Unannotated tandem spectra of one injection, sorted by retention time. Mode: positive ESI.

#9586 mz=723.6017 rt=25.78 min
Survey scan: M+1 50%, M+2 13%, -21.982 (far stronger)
strong (>30%): 723.6000
weak (<5%): 53.0683 59.0494 59.0604 114.0514 125.9798 368.1468 483.7653 494.5063 494.5851

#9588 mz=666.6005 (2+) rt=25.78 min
strong (>30%): 100.1119 381.3833 382.3866 383.3987 384.4020 648.6470
medium (5-30%): 101.1152 117.1385 364.3568 365.3593 366.3727 367.3761 385.3269
weak (<5%): 55.0545 83.0854 95.0855 105.0703 118.1420 384.3245

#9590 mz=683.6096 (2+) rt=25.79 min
strong (>30%): 100.1120 105.0698 381.3836 382.3867 383.3896 384.3256 401.3519 647.6349
medium (5-30%): 101.1152 117.0697 117.1384 131.0854 145.1009 355.2997 364.3560 365.3604 366.3632 367.2980
weak (<5%): 81.0696 83.0853 109.1010 122.0965 143.0856 159.1165 173.1329 187.1482 201.1636 386.3407

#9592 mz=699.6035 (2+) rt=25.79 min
strong (>30%): 105.0699 382.3090 384.3257 401.3529
medium (5-30%): 69.0701 71.0857 83.0854 105.0006 117.0699 120.0806 122.0964 131.0854 145.1010 187.1466 353.2832 355.2998 362.1191 398.3861 399.3369 400.3114 400.3635 417.3448 663.5821
weak (<5%): 100.1119 119.9356 123.1168 183.1160 271.2059

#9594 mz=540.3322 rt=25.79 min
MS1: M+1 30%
strong (>30%): 56.1394 65.5983 75.2431 101.3090 111.2287 119.6918 133.0647 253.0478 482.9112

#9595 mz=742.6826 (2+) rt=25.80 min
strong (>30%): 58.0653 105.0697 384.3260 386.3420 401.3548
medium (5-30%): 53.9042 59.5823 67.3479 74.0963 74.8953 77.5175 84.1927 88.9623 103.3387 131.0845 355.0705 355.2978 403.3685 414.3707 504.2310 630.8395 643.5932 699.2859

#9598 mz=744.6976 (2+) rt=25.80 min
strong (>30%): 105.0698 384.3257 386.3409 401.3523
medium (5-30%): 59.0606 60.0557 60.0810 117.0698 122.0962 131.0852 145.1006 355.2990 382.3101 399.3350 403.3676 667.6160
weak (<5%): 58.0653 81.0698 97.1014 120.0808 173.1328 201.1629 215.1797 367.2998 384.2759 400.3165 417.3457 663.5767

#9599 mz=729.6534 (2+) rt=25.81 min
strong (>30%): 105.0698 384.3256 386.3415 401.3517 412.3569
medium (5-30%): 117.0698 122.0962 131.0854 145.1013 173.1321 355.2977 383.3311 385.3291 387.3464 395.3321 402.3548 429.3842
weak (<5%): 95.0852 109.1011 120.0809 159.1166 161.9915 187.1482 201.1635 403.3684 485.6310 667.6094 693.6209

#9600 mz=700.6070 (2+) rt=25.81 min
strong (>30%): 105.0698 384.3248 385.3291 386.3403 401.3594
medium (5-30%): 72.4029 90.4516 91.9914 106.0732 115.0209 117.0696 122.0965 131.0855 143.0163 145.1014 177.6742 213.6623 222.4103 358.7862 382.3120 383.3120 392.1562 395.8729 399.3358 402.3554 417.3411 418.3539 505.1631

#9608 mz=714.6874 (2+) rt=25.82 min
strong (>30%): 105.0698 386.3409
medium (5-30%): 122.0965 131.0853 384.3254 385.3286 401.3529 403.3657 414.3729 415.3761
weak (<5%): 95.0853 106.0730 117.0695 144.1375 145.1011 355.2988 358.3112 387.3450 402.3535 412.3577 431.3987 432.3987

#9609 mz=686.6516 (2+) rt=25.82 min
strong (>30%): 105.0698 384.3256 385.3286 386.3410 387.3444
medium (5-30%): 106.0731 117.0696 122.0963 131.0854 145.1008 355.2983 356.3025 401.3536 402.3552 403.3678 404.3715
weak (<5%): 69.0700 81.0699 83.0854 95.0855 118.0731 120.0807 132.0888 173.1319 201.1641 358.3116 368.3019 668.6147

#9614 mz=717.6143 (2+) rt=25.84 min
strong (>30%): 105.0698 384.3259 387.3451 401.3523
medium (5-30%): 69.0699 117.0698 122.0962 131.0857 143.0853 145.1011 185.1326 187.1478 355.2980 358.3090 359.3131 365.2824 372.3257 382.3102 385.3289 386.3402 399.3365 400.3225 402.3539 403.3649 404.3708 417.3464 663.5804 681.5952

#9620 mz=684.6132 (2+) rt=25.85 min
strong (>30%): 105.0697 382.3863 383.3894 384.3258 385.3285 648.6365
medium (5-30%): 100.1119 101.1155 106.0733 109.1007 117.0692 118.0494 131.0851 132.0886 143.0857 145.1008 355.2990 356.3025 365.3594 366.3634 381.3824 384.3922 386.3424 401.3513 402.3547
weak (<5%): 69.0699 159.1168 368.3031

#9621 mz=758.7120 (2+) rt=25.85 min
strong (>30%): 74.0964 105.0696 384.3254 401.3513 414.3730
medium (5-30%): 58.0652 117.0695 122.0963 131.0856 355.2977 386.3412 431.3968
weak (<5%): 53.0170 59.3631 61.7235 62.1748 77.4721 96.8916 143.4194 144.2760 145.1010 173.1332 224.0485 251.3124 413.3664

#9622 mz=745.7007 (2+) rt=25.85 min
strong (>30%): 105.0697 384.3254 385.3292 386.3408 387.3441 401.3532
medium (5-30%): 60.0808 91.9983 106.0731 117.0700 122.0962 131.0852 145.1013 355.2973 356.2995 367.2992 402.3559 403.3661 404.3700 665.5974 668.6144
weak (<5%): 59.0493 60.0556 109.1006 159.1154 240.3406 507.5041 742.5126

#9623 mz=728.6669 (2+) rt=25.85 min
strong (>30%): 105.0697 384.3251 401.3531
medium (5-30%): 69.0697 117.0697 122.0964 128.6147 131.0854 355.2985 367.2980 383.3878 386.3401 403.3683 647.6321 665.5895
weak (<5%): 52.6628 54.9810 60.0810 69.6016 71.2856 80.9310 105.4561 108.6127 135.7514 159.1170 354.2356 382.3820 572.0165

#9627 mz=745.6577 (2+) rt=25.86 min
strong (>30%): 105.0699 384.3257 385.3289 386.3418 387.3444 401.3528
medium (5-30%): 60.0809 117.0696 122.0964 131.0855 145.1011 355.2985 402.3560 403.3669 404.3703 665.5982 668.6141
weak (<5%): 59.0605 95.0853 106.0726 143.0853 144.3707 173.2336 173.8560 213.2162 612.5352 661.8882 664.5825

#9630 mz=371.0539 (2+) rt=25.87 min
strong (>30%): 116.9678 195.0359
medium (5-30%): 101.0596 111.0440 129.0544 147.0649 268.9489 310.9965
weak (<5%): 57.0700 71.0854 118.9831 134.9784 152.9895 184.8558 192.8979 325.3283 329.0065

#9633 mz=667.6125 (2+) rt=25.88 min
strong (>30%): 100.1120 105.0697 382.3849 383.3931 384.3255 384.4007 386.3412 649.6528
medium (5-30%): 81.0698 83.0853 101.1153 117.0697 117.1382 122.0962 131.0855 355.2989 364.3576 365.3600 366.3660 367.3747 381.3834 385.4063 401.3530 403.3656
weak (<5%): 91.9978 118.1420 145.1013 367.3002

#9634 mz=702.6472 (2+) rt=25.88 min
strong (>30%): 105.0697 384.3253 385.3286 401.3517 402.3552
medium (5-30%): 106.0732 117.0696 118.0728 122.0962 131.0854 132.0884 145.1010 355.2985 356.3025 358.3097 666.6002
weak (<5%): 81.0698 83.0855 95.0854 143.0852 159.1166 173.1325 187.1479 201.1634 215.1786 367.2990 368.3024 375.3362

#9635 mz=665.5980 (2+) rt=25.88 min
strong (>30%): 100.1119 381.3834 383.3988 647.6437
medium (5-30%): 117.1384 364.3568 366.3729
weak (<5%): 83.0854 131.0852 384.3269

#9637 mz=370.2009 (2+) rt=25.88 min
strong (>30%): 370.2009
medium (5-30%): 84.0807 325.3286 328.1527
weak (<5%): 70.0651 86.0599 89.8394 107.0490 110.0597 110.0960 119.0492 133.0645 137.0157 145.0647 169.6169 178.3029 197.2006 198.1851 199.1890 215.2121 222.1120 244.1326 252.0708 281.9276 294.4584 312.9140 324.3267 352.1898

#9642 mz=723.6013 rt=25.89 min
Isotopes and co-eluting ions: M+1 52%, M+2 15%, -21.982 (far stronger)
strong (>30%): 723.5995
weak (<5%): 59.0494 59.0604 83.9610 96.0520 99.0200 104.0778 144.0703 178.0464 243.1132 397.0252 714.0721

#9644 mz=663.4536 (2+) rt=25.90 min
strong (>30%): 100.1120 381.3825 439.2026 495.2651 551.3272
medium (5-30%): 57.0700 117.1383 327.0795 364.3563 383.1396 607.3863 645.6248
weak (<5%): 51.0608 53.4266 53.8122 54.2653 59.0491 74.2231 140.1708 141.0673 174.2808 181.0801 191.6729 198.9476 475.1936

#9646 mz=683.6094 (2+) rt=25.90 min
strong (>30%): 100.1119 105.0698 381.3830 382.3864 383.3894 384.3255 401.3520 647.6346
medium (5-30%): 83.0854 101.1152 117.0698 117.1386 131.0854 145.1012 355.2994 364.3569 365.3599 366.3635 386.3429
weak (<5%): 81.0696 95.0854 97.1010 122.0960 159.1166 173.1326 187.1475 367.2997 645.6281

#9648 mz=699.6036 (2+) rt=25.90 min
strong (>30%): 105.0697 131.0853 382.3114 384.3257 399.3352 400.3647 401.3507
medium (5-30%): 95.0858 105.0001 117.0694 122.0965 145.1016 159.1162 169.1014 355.2981 365.2818 367.2935 400.3168 417.3459 663.5812 681.5934
weak (<5%): 81.0699 130.4248 154.8109

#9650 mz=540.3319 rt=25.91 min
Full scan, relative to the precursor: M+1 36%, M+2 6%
strong (>30%): 59.0492 101.0602 115.0546 260.2392 309.0443

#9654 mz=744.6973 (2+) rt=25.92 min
strong (>30%): 105.0698 384.3256 386.3409 401.3521
medium (5-30%): 59.0604 60.0556 60.0809 117.0696 122.0961 131.0853 145.1010 355.2987 382.3098 403.3680 667.6104
weak (<5%): 58.0653 69.0700 91.9974 95.0855 97.1008 121.1015 187.1481 201.1627 215.1796 367.2962 399.3351 400.3581 417.3444

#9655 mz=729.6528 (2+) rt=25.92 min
strong (>30%): 105.0697 131.0853 384.3255 386.3409 401.3520 412.3561 429.3828
medium (5-30%): 117.0697 122.0960 145.1010 173.1320 187.1475 215.1789 355.2987 367.2992 383.3293 385.3286 387.3432 402.3556 403.3648
weak (<5%): 81.0698 109.1011 120.0798 132.0887 159.1163 201.1636 356.3007 693.6211

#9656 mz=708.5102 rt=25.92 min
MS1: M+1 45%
strong (>30%): 439.2032 495.2649 551.3276 607.3823
medium (5-30%): 69.8905 91.9979 129.1003 383.1395

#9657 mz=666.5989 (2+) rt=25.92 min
strong (>30%): 100.1119 381.3828 382.3863 383.3986 384.4020 648.6471
medium (5-30%): 101.1152 117.1385 364.3563 365.3599 366.3719 367.3746
weak (<5%): 55.0544 83.0854 95.0852 118.1419 384.3245 385.3289

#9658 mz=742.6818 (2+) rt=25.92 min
strong (>30%): 58.0653 105.0697 384.3245 386.3412 401.3534
medium (5-30%): 52.5572 56.1430 58.6031 60.0557 74.0963 75.2999 100.1121 117.0698 117.2946 121.1131 145.1014 190.4932 352.4687 355.2981 403.3683 414.3723

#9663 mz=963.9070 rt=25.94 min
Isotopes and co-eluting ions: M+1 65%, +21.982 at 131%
strong (>30%): 100.1119 381.3831 645.6280
medium (5-30%): 364.3565
weak (<5%): 83.0854 117.1385 356.0115 693.4363 830.4340 862.3969 961.4097

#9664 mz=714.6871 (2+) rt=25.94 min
strong (>30%): 105.0698 386.3412
medium (5-30%): 106.0732 122.0963 384.3245 385.3281 401.3514 403.3669 414.3710 415.3758
weak (<5%): 58.0653 117.0696 131.0857 355.2987 356.3020 358.3111 387.3441

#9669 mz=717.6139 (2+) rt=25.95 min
strong (>30%): 105.0697 384.3257 386.3410 387.3445 401.3519
medium (5-30%): 81.0697 95.0852 106.0732 109.1015 117.0698 122.0963 131.0853 145.1007 173.1319 355.3000 358.3083 372.3252 382.3100 385.3294 399.3367 400.3154 402.3547 403.3655 404.3697 417.3467 663.5792 681.5931
weak (<5%): 359.3158

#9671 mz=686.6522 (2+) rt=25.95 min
strong (>30%): 105.0698 384.3255 385.3289 386.3410 387.3444
medium (5-30%): 106.0731 117.0697 122.0963 131.0855 356.3013 401.3528 402.3546 403.3677 404.3707
weak (<5%): 83.0853 95.0854 109.1010 118.0732 123.0996 132.0887 145.1009 146.1044 173.1310 187.1481 355.3002 358.3095 368.3015 668.6121

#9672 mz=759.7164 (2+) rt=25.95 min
strong (>30%): 59.0605 74.0963
medium (5-30%): 58.0650 75.0996 77.2253 105.0694 105.1882 106.0733 117.0704 122.0962 131.0854 155.2910 174.2518 199.2206 223.7912 272.5152 289.1920 309.1291 384.3253 385.3280 401.3519 402.3541 414.3714 415.3733 432.4017 573.1823 601.2050
weak (<5%): 182.3347

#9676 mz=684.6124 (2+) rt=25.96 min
strong (>30%): 100.1119 105.0698 382.3868 383.3895 384.3261 385.3289 648.6378
medium (5-30%): 81.0699 101.1153 106.0731 117.0696 117.1386 122.0964 131.0853 145.1011 173.1319 201.1640 355.2970 356.3019 365.3603 366.3636 368.3015 381.3821 384.3922 386.3416 401.3516 402.3534 646.6294

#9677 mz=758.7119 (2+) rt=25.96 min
strong (>30%): 74.0963 105.0697 384.3252 414.3726
medium (5-30%): 58.0651 91.9915 117.0697 131.0853 355.2989 386.3405 401.3503 412.3591 431.3998
weak (<5%): 58.0677 80.2464 89.1019 122.0957 130.5224 136.1780 143.9613 145.1010 186.8617 192.1799 213.8569 376.4260 403.3651 695.6379 762.5807

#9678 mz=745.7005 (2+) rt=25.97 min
strong (>30%): 105.0697 384.3257 385.3286 386.3413 387.3447 401.3528
medium (5-30%): 60.0556 60.0808 117.0696 122.0962 131.0852 145.1012 355.2969 356.3006 367.3005 402.3545 403.3661 404.3700 665.5918 668.6183
weak (<5%): 58.8805 59.0493 91.9904 95.0856 106.0732 187.1481 382.3101 722.4030

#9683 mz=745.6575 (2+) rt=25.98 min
strong (>30%): 105.0697 384.3253 385.3285 386.3415 387.3450 401.3525
medium (5-30%): 60.0808 106.0730 117.0696 122.0961 131.0855 145.1011 355.2993 402.3541 403.3672 404.3699 665.5928 668.6122
weak (<5%): 59.0492 60.0557 91.9980 95.0853 105.4752 187.1478 367.2966 484.6071 664.5795 701.7667

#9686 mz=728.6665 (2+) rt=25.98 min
strong (>30%): 105.0697 384.3253 401.3528
medium (5-30%): 117.0696 131.0854 355.2983 382.3862 386.3414 647.6285
weak (<5%): 60.3280 71.2541 91.2637 95.0859 105.4943 112.8722 115.0844 122.0969 174.2260 186.9260 217.3031 403.3667 697.5712

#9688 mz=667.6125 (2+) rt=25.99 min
strong (>30%): 100.1120 105.0697 382.3863 383.3932 384.3254 384.4009 386.3408 649.6503
medium (5-30%): 101.1152 117.0697 117.1384 122.0965 131.0854 145.1012 355.2988 365.3591 366.3681 367.3737 381.3845 385.4041 401.3499 403.3659
weak (<5%): 83.0855 95.0851 231.4796 247.2423 368.3790 526.3188

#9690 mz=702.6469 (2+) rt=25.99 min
strong (>30%): 105.0697 384.3255 385.3286 401.3518 402.3553
medium (5-30%): 106.0733 117.0697 122.0962 131.0854 132.0886 145.1011 355.2983 356.3020 358.3091 367.2985 368.3033 666.5994
weak (<5%): 95.0853 118.0730 143.0854 146.1044 155.0858 159.1165 173.1324 187.1482 201.1638 215.1786 375.3362

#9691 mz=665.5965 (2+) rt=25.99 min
strong (>30%): 100.1119 381.3832 383.3988 647.6437
medium (5-30%): 117.1384 364.3563 366.3725
weak (<5%): 83.0855 105.0696 384.3250

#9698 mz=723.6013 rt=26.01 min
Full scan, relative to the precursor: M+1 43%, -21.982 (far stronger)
strong (>30%): 723.5997
weak (<5%): 59.0494 59.0606 87.0846 122.8513 212.8966 261.3111 330.0238 363.9349 564.8752

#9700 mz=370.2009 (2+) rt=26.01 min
strong (>30%): 370.2005
medium (5-30%): 84.0805 325.3285 328.1527
weak (<5%): 51.8097 57.5803 64.7202 70.0650 71.2454 84.0439 86.0601 91.0864 107.0490 110.0964 116.6418 116.9681 117.6610 119.0487 121.0640 126.0910 133.0645 198.1854 199.1877 222.1129 249.7342 352.1884

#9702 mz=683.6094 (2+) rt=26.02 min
strong (>30%): 100.1119 105.0697 381.3834 382.3867 383.3899 384.3254 647.6350
medium (5-30%): 83.0855 95.0855 101.1152 117.0696 117.1384 131.0855 145.1013 187.1481 355.2991 364.3558 365.3604 366.3636 386.3409 401.3519
weak (<5%): 97.1012 109.1010 118.1421 122.0962 159.1160 367.2987 645.6284

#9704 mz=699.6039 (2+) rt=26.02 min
strong (>30%): 105.0698 382.3092 384.3255 401.3514
medium (5-30%): 69.0699 95.0857 105.0003 117.0695 120.0805 122.0963 131.0853 143.0854 145.1009 157.1020 187.1477 213.1629 355.2983 367.3006 399.3384 400.3130 400.3625 417.3422 485.2381 663.5778
weak (<5%): 83.0857 100.1114 445.7086 565.1273

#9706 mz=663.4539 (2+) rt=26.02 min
strong (>30%): 381.3838 439.2023 495.2656 551.3278
medium (5-30%): 57.0700 100.1120 117.1390 364.3574 383.1407 607.3892 645.6309
weak (<5%): 59.0492 68.1481 71.5344 82.9879 91.9909 103.1771 143.6410 214.0039 274.0165 685.7734

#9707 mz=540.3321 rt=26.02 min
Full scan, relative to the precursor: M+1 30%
strong (>30%): 53.2572 59.0494 67.9053 77.2996 83.4087 137.6076 197.6161 201.6852 204.5089 238.7277 252.4838

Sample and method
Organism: Homo sapiens
Instrument: Thermo Q Exactive Orbitrap
Treatment: 13C3 serine tracer
Material: lung cancer cells
Method: reversed phase C30, positive mode
Strain: A549
Genotype: wild type
Time: 24 hours
Study: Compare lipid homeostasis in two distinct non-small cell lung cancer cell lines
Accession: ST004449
